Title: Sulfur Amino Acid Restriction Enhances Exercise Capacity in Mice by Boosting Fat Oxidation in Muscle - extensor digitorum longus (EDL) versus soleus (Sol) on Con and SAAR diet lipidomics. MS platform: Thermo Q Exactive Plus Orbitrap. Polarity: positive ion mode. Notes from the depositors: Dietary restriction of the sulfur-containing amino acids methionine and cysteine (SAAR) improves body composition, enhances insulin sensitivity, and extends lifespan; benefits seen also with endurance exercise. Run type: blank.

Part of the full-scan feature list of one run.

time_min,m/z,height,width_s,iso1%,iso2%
8.82,453.441,4.3e4,7,-,-
8.82,433.365,4.2e4,7,-,-
8.82,406.279,3.4e4,83,-,-
8.82,710.025,3.3e4,68,-,-
8.85,439.425,1.7e5,10,26,-
8.85,432.404,1.5e5,22,22,-
8.85,400.378,1.2e5,12,-,-
8.85,451.425,1.1e5,12,27,-
8.85,308.294,9.8e4,10,-,-
8.85,397.378,6.6e4,13,-,-
8.85,596.525,3.9e4,30,-,-
8.85,491.371,3.6e4,15,-,-
8.85,509.420,3.2e4,12,-,-
8.87,443.334,1.7e5,13,-,-
8.87,421.352,9.7e4,13,-,-
8.87,278.247,6.0e4,21,-,-
8.87,526.446,4.9e4,27,-,-
8.87,348.287,4.2e4,9,-,-
8.87,466.410,3.7e4,6,-,-
8.87,291.195,3.0e4,10,-,-
8.87,407.351,2.9e4,24,-,-
8.87,614.498,2.6e4,12,-,-
8.90,351.206,2.1e5,9,25,-
8.90,350.198,1.9e5,9,-,-
8.90,286.274,1.0e5,12,-,-
8.90,464.358,7.0e4,9,-,-
8.90,946.152,4.1e4,6,-,-
8.90,295.263,3.1e4,22,-,-
8.90,510.400,3.0e4,25,-,-
8.90,697.365,2.9e4,12,-,-
8.92,322.167,2.2e5,9,-,-
8.92,383.140,9.2e4,10,-,-
8.92,492.368,6.1e4,9,-,-
8.92,254.247,5.0e4,16,-,-
8.92,463.376,4.1e4,9,-,-
8.92,420.245,3.7e4,81,-,-
8.92,305.156,3.5e4,102,-,-
8.92,302.268,3.1e4,56,-,-
8.95,297.239,2.3e5,10,14,-
8.95,342.300,7.4e4,31,-,-
8.95,275.258,6.0e4,9,-,-
8.95,374.362,5.7e4,9,-,-
8.95,923.638,4.7e4,6,112,-
8.95,762.671,4.1e4,7,-,-
8.95,598.503,4.1e4,101,-,-
8.95,372.159,3.9e4,7,-,-
8.95,478.352,3.2e4,6,-,-
8.95,272.258,2.9e4,25,-,-
8.95,379.281,2.5e4,9,-,-
8.97,901.625,7.5e4,9,87,-
8.97,267.120,5.6e4,117,-,-
8.97,775.667,3.4e4,6,-,-
8.97,325.161,3.2e4,52,-,-
8.97,364.232,2.9e4,51,-,-
8.97,267.232,2.6e4,12,-,-
9.00,339.325,8.1e4,13,-,-
9.00,476.431,6.4e4,10,-,-
9.00,709.025,6.1e4,99,-,-
9.02,399.307,2.1e5,12,19,-
9.02,535.400,2.1e5,10,51,-
9.02,340.393,1.5e5,12,-,-
9.02,289.273,1.4e5,12,-,-
9.02,281.247,1.2e5,91,-,-
9.02,879.612,9.4e4,10,89,-
9.02,251.046,9.3e4,10,-,-
9.02,422.383,8.0e4,12,-,-
9.02,464.431,6.1e4,10,-,-
9.02,450.415,4.3e4,7,-,-
9.02,388.378,3.6e4,6,-,-
9.02,383.204,3.0e4,12,-,-
9.02,436.254,3.0e4,12,-,-
9.02,439.230,3.0e4,30,-,-
9.02,334.331,2.9e4,7,-,-
9.02,494.289,2.7e4,16,-,-
9.05,554.176,2.1e5,9,39,21
9.05,371.101,1.4e5,10,-,-
9.05,444.331,1.0e5,21,-,-
9.05,528.245,4.5e4,18,-,-
9.05,305.247,4.3e4,12,-,-
9.05,592.420,4.2e4,9,77,-
9.05,632.473,3.7e4,7,-,-
9.05,707.030,3.1e4,10,-,-
9.05,390.248,2.6e4,27,-,-
9.07,449.287,1.5e5,15,-,-
9.07,857.598,1.3e5,10,102,-
9.07,577.744,5.2e4,9,91,-
9.07,582.509,4.1e4,95,-,-
9.07,496.435,3.4e4,7,-,-
9.07,530.405,3.4e4,16,-,-
9.09,513.387,1.8e5,10,51,-
9.09,427.305,9.3e4,18,-,-
9.09,327.253,7.5e4,16,-,-
9.09,426.394,4.1e4,24,-,-
9.09,524.467,3.0e4,16,-,-
9.12,835.586,1.8e5,10,84,-
9.12,339.250,5.4e4,19,-,-
9.12,563.069,4.9e4,6,71,-
9.12,409.294,3.7e4,16,-,-
9.12,520.348,3.1e4,19,-,-
9.14,730.567,6.3e4,12,-,-
